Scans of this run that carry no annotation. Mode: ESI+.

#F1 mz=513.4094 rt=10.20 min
++++, above 50% of base peak: 513.411
++, 4-15%: 493.247 477.204 473.369 469.322 467.376 464.300 437.350 419.331 411.229 388.107 378.286 368.064 357.392 345.390 343.148 331.813 314.139 309.817 301.142 300.938 291.113 276.110 256.264 245.066 242.202 217.045 200.089 199.153 192.109 186.190 158.970 146.927 136.132 109.033 95.091

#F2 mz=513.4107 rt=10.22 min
++++, above 50% of base peak: 513.409
++, 4-15%: 471.208 470.397 467.347 457.322 455.335 450.360 447.374 428.169 421.050 420.271 413.922 387.038 385.199 362.770 361.220 348.300 347.173 336.796 335.065 307.797 295.962 288.173 283.177 261.135 257.094 231.139 219.220 217.159 203.066 195.131 184.896 165.134 155.960 148.941 123.121

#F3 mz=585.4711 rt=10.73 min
++++, above 50% of base peak: 585.472
++, 4-15%: 583.361 583.293 582.854 582.401 582.271 543.510 538.447 530.378 499.456 458.263 456.104 388.260 373.242 359.142 357.272 345.040 343.126 334.935 329.240 326.318 316.189 301.159 300.325 289.693 285.822 284.285 282.280 279.955 251.073 242.945 228.923 184.097 163.079 148.987 133.003

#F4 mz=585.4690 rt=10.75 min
++++, above 50% of base peak: 585.470
++, 4-15%: 583.473 583.256 582.865 582.329 580.954 567.469 537.429 524.549 507.776 482.281 476.189 444.806 413.288 409.201 405.158 395.216 391.274 375.281 369.183 314.079 302.181 299.304 299.186 282.279 281.292 237.119 208.105 180.191 153.094 149.140 147.115 140.909 98.928 58.079
+, below 4%: 80.951

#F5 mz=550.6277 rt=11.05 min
++++, above 50% of base peak: 550.623 313.180
+++, 15-50%: 185.031 159.181 107.094
++, 4-15%: 548.632 547.520 547.393 543.578 540.362 530.349 529.297 513.357 508.890 491.389 438.417 434.298 427.087 421.262 377.253 357.241 354.219 327.237 325.969 321.053 312.948 312.238 306.842 300.345 285.953 271.151 263.201 259.124 226.957 124.091 96.097

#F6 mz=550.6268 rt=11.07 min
++++, above 50% of base peak: 550.625 313.180
+++, 15-50%: 314.184 263.201
++, 4-15%: 548.451 543.338 533.324 475.264 474.259 413.295 399.173 395.243 335.189 327.358 327.331 315.190 306.216 286.925 280.870 264.198 248.983 227.005 223.092 215.139 208.899 199.858 176.073 167.091 144.994 138.073 135.012 107.973 100.119 83.091 80.960

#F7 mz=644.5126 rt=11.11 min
++++, above 50% of base peak: 644.516 90.981
+++, 15-50%: 642.544 642.417 641.626 641.380 640.915 621.514 607.069 583.168 578.349 565.306 534.226 526.115 439.330 417.306 412.823 389.224 387.227 387.191 373.230 372.187 371.251 371.173 371.147 367.172 259.128 255.226 251.127 150.983 135.005 111.089 111.057 110.071 87.049 80.953

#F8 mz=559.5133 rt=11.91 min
++++, above 50% of base peak: 559.510
+++, 15-50%: 557.477 557.467 557.449 513.331 330.124 234.137
++, 4-15%: 557.527 557.413 557.145 556.407 556.141 523.146 515.410 471.463 455.229 427.199 426.123 420.953 390.185 373.235 362.313 357.080 351.207 322.962 319.151 313.311 284.815 275.925 275.151 273.099 226.961 217.025 216.969 205.162 192.908

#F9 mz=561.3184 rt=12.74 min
++++, above 50% of base peak: 561.322 559.519 559.377
+++, 15-50%: 559.600 559.464 559.293 548.888 531.288 516.325 515.417 515.318 491.292 445.429 435.015 427.428 416.148 415.208 389.184 379.240 362.342 311.143 291.105 268.816 259.127 259.095 218.918 211.028 164.952 158.967 137.138 133.092 123.947 90.988
++, 4-15%: 359.077 302.799 186.939

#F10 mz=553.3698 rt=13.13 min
++++, above 50% of base peak: 550.624 537.396
+++, 15-50%: 551.628 551.346 539.403 538.395 441.288 407.402 282.319 218.923 216.925 185.784 158.963 89.069
++, 4-15%: 545.413 543.330 520.451 493.239 491.898 453.972 447.338 369.214 328.344 314.185 311.135 193.039 174.020 172.905 147.010 140.167 140.071 124.092 123.051 106.961 103.057 90.982

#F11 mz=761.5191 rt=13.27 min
++++, above 50% of base peak: 247.118
+++, 15-50%: 537.404 242.285 124.041
++, 4-15%: 759.537 630.687 539.401 538.443 538.387 506.401 496.320 483.775 450.142 441.162 419.987 407.301 327.145 315.907 304.830 304.293 282.886 265.129 258.808 249.126 248.132 248.047 226.948 218.912 208.065 184.102 184.076 157.154 154.035 122.932 107.973 83.019

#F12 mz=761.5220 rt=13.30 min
++++, above 50% of base peak: 247.117
+++, 15-50%: 537.393 248.118 184.076
++, 4-15%: 758.108 723.045 643.461 610.945 582.171 558.789 539.407 535.936 533.188 518.737 510.036 483.893 475.070 424.822 422.324 382.800 379.025 370.792 355.988 270.867 250.883 247.083 242.298 233.129 189.063 178.880 156.171 146.068 124.043 123.057 108.972 107.971

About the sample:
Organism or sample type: Mus musculus
Acquired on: maXis
Method: C18 reverse phase, ESI positive, maXis impact HD
Material: duodenum tissue
Extract: methanol-water (7:3)
Genotype: germ free
Dataset: GF vs. SPF Mouse Duodenum
